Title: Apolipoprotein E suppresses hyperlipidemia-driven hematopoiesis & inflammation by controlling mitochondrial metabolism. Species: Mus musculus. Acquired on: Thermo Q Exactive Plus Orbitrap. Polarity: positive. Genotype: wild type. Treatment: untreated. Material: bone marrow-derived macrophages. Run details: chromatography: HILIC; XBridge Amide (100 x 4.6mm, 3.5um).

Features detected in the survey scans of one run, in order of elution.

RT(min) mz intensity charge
4.45 199.149 1.7e5 -
4.45 414.269 1.5e5 -
4.45 145.097 1.4e5 -
4.45 257.202 1.4e5 -
4.45 115.087 1.2e5 -
4.45 394.289 1.2e5 -
4.45 168.130 1.2e5 -
4.45 254.160 1.0e5 -
4.45 194.139 9.4e4 -
4.45 117.113 9.3e4 -
4.45 252.144 8.7e4 -
4.45 187.999 7.1e4 -
4.45 122.071 6.3e4 -
4.48 130.086 1.2e6 1
4.48 404.206 8.2e5 -
4.48 136.062 3.7e5 -
4.48 309.869 3.4e5 -
4.48 67.042 3.3e5 -
4.48 272.185 3.1e5 -
4.48 243.159 2.8e5 -
4.48 282.191 2.6e5 -
4.48 370.243 2.6e5 -
4.48 227.164 2.3e5 -
4.48 290.196 1.9e5 -
4.48 184.181 1.8e5 -
4.48 188.957 1.7e5 -
4.48 225.148 1.7e5 -
4.48 164.967 1.6e5 -
4.48 69.045 1.6e5 -
4.48 190.144 1.5e5 -
4.48 268.103 1.4e5 -
4.48 113.107 1.4e5 -
4.48 88.076 1.3e5 -
4.48 434.312 1.3e5 -
4.48 199.180 1.2e5 -
4.48 107.070 1.2e5 -
4.48 124.052 1.1e5 -
4.48 289.212 1.1e5 -
4.48 280.121 1.1e5 -
4.48 324.845 1.0e5 3
4.48 201.975 9.7e4 -
4.48 296.116 9.5e4 -
4.48 233.158 9.3e4 -
4.48 237.911 8.8e4 -
4.48 60.064 8.6e4 -
4.48 317.170 7.0e4 -
4.48 324.201 6.7e4 -
4.50 224.185 4.3e5 -
4.50 159.113 3.8e5 -
4.50 226.180 3.6e5 -
4.50 235.913 3.3e5 -
4.50 114.066 2.3e5 -
4.50 387.180 2.3e5 -
4.50 120.056 1.5e5 -
4.50 341.817 1.3e5 -
4.50 426.795 1.2e5 -
4.50 84.057 1.2e5 -
4.50 247.173 9.3e4 -
4.50 155.106 8.9e4 -
4.50 151.105 8.6e4 -
4.50 263.168 8.5e4 -
4.50 184.060 8.1e4 -
4.50 213.112 8.1e4 -
4.50 127.087 7.9e4 -
4.50 102.091 7.1e4 -
4.50 198.112 6.8e4 -
4.50 359.124 6.7e4 -
4.50 188.128 6.1e4 -
4.53 146.980 1.5e6 -
4.53 74.096 6.9e5 -
4.53 240.866 3.5e5 -
4.53 233.915 3.4e5 -
4.53 82.048 2.8e5 -
4.53 148.097 1.7e5 -
4.53 168.115 1.3e5 -
4.53 102.074 1.2e5 -
4.53 375.098 1.1e5 -
4.53 223.169 9.6e4 -
4.53 189.123 8.0e4 -
4.53 86.060 7.9e4 -
4.53 200.092 7.3e4 -
4.53 322.847 7.3e4 -
4.53 173.117 7.1e4 -
4.56 202.107 1.6e5 -
4.56 111.092 1.3e5 -
4.56 190.107 1.1e5 -
4.56 276.217 9.9e4 -
4.56 110.071 9.8e4 -
4.56 244.154 8.0e4 -
4.56 286.165 6.3e4 -
4.56 230.147 6.2e4 -
4.56 376.258 5.7e4 -
4.59 197.117 2.2e5 -
4.59 141.913 2.1e5 -
4.59 282.146 1.5e5 -
4.59 293.190 1.0e5 -
4.59 255.063 9.6e4 -
4.59 179.106 8.0e4 -
4.59 193.118 7.8e4 -
4.59 209.153 7.7e4 -
